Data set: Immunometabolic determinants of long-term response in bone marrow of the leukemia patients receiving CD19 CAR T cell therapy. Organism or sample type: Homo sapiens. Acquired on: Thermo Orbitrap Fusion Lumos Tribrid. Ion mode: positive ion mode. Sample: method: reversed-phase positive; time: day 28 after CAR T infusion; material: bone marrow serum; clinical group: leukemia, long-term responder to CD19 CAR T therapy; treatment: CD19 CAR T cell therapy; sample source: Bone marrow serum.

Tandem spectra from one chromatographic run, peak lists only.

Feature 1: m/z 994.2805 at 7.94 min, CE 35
intense, over 30%: 120.0803, 178.2831, 178.2930, 416.2133, 894.7113, 900.9899, 992.5095, 994.2807
moderate, 10 to 30%: 136.0754, 702.3383, 952.6552, 958.2361, 970.4407, 970.8058, 979.0610, 984.7907, 991.8275, 992.0485, 992.1717, 992.2811

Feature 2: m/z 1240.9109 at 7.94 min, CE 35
intense, over 30%: 1240.9144
moderate, 10 to 30%: 178.2826, 178.2926, 288.1550
faint, up to 10%: 120.0803, 129.1018, 136.0752, 137.9101, 137.9264, 169.0967, 422.2016, 440.2152, 1181.4913, 1193.7925, 1200.0303, 1227.0471, 1229.3221, 1230.1060, 1236.3121, 1236.7756, 1237.6039, 1238.4883, 1239.0532

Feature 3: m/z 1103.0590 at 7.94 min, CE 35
intense, over 30%: 120.0803, 136.0753, 149.5903, 149.5994, 149.6094, 149.6196, 149.6298, 416.2128, 1097.9264, 1100.3079, 1100.4323, 1100.5590
moderate, 10 to 30%: 147.0761, 149.6380, 149.6478, 178.2893, 248.1235, 1054.3958, 1095.2849, 1097.8044, 1100.0536, 1103.0535

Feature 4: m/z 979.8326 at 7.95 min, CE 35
intense, over 30%: 120.0803, 136.0751, 147.0759, 178.2867, 248.1234, 416.2132, 977.7170, 977.8327, 977.9417, 978.0500, 978.1631, 979.8298
moderate, 10 to 30%: 417.2155, 440.2130, 702.3405, 977.3795, 977.4965, 977.6077, 978.2762

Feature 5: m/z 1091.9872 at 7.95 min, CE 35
intense, over 30%: 1091.9844
faint, up to 10%: 121.3146, 121.3303, 121.3462, 129.1017, 178.2911, 200.1023, 651.9992, 652.3331, 675.6781, 738.0447, 913.4728, 977.4966, 977.9972, 1013.0123, 1013.5143, 1085.5480, 1085.7019, 1085.8470, 1089.2802, 1089.5557, 1089.6936

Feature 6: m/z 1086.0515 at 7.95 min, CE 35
intense, over 30%: 178.2835, 178.2935, 288.1548, 1086.0507
moderate, 10 to 30%: 120.0803, 136.0751, 1008.6444, 1069.7782, 1071.4165, 1071.6731, 1072.0856, 1083.6759, 1083.8014, 1084.1749, 1084.3151

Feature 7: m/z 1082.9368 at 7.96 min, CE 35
intense, over 30%: 416.2134, 1082.9364
moderate, 10 to 30%: 120.0802, 136.0751, 147.0759, 248.1234, 398.2032, 702.3405, 1080.4329, 1080.5591, 1080.6826, 1080.8068, 1080.9326, 1081.0590

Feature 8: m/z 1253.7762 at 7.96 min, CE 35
intense, over 30%: 1242.0659, 1242.2095, 1242.3539, 1242.4977, 1242.6411, 1242.7839, 1242.9271
moderate, 10 to 30%: 416.2136, 1241.9227, 1243.0721
faint, up to 10%: 120.0803, 129.1017, 136.0752, 138.0217, 138.0377, 138.0536, 138.0693, 138.0852, 147.0759, 169.0966, 178.2919, 248.1236, 270.1444, 398.2029, 417.2169, 440.2132, 1209.2952, 1223.9666, 1239.9218, 1240.2035, 1241.7806

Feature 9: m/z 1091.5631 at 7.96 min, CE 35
intense, over 30%: 178.2866, 1091.5560
faint, up to 10%: 121.3146, 121.3464, 129.1019, 652.3342, 675.6776, 676.0128, 912.9758, 977.4942, 1013.0164, 1013.5137, 1056.6483, 1062.5488, 1083.8308, 1084.6058, 1085.4102, 1085.5597, 1085.7123, 1087.7698, 1088.3878, 1089.4064, 1089.6920, 1089.9860

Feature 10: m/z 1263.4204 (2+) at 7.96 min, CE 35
intense, over 30%: 120.0803, 129.1017, 136.0752, 138.0544, 178.2906, 416.2131, 1356.3513, 1403.8672, 1404.0450, 1404.3735
moderate, 10 to 30%: 130.0494, 147.0759, 204.0861, 227.1021, 248.1238, 270.1438, 366.1380, 440.2119, 1185.4467, 1233.1273, 1260.3579, 1260.7777, 1337.5067, 1337.6797, 1356.5171, 1356.8516, 1357.0258, 1382.5222, 1387.7001, 1400.8802, 1401.0396, 1401.2039, 1404.2094, 1404.5416, 1404.7113, 1448.7291

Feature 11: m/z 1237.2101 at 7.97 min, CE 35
intense, over 30%: 416.2132, 1237.2073
moderate, 10 to 30%: 178.2858, 440.2127
faint, up to 10%: 120.0804, 129.1018, 136.0752, 137.4822, 137.4981, 137.5140, 137.5302, 138.0543, 147.0759, 248.1238, 270.1447, 398.2029, 417.2168, 422.2016, 1034.5104, 1140.8889, 1184.7833, 1215.1346, 1225.0554, 1229.3475, 1231.1996, 1231.3491, 1235.0629, 1235.3574, 1235.6357

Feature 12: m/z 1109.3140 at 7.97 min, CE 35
intense, over 30%: 178.2903, 416.2131, 1109.3096
moderate, 10 to 30%: 120.0802, 138.0544, 204.0864, 366.1387, 993.3400, 1052.4972, 1084.2795, 1095.6631, 1097.7985, 1099.7216, 1100.6672, 1102.8252, 1106.5439, 1106.9335, 1107.3010
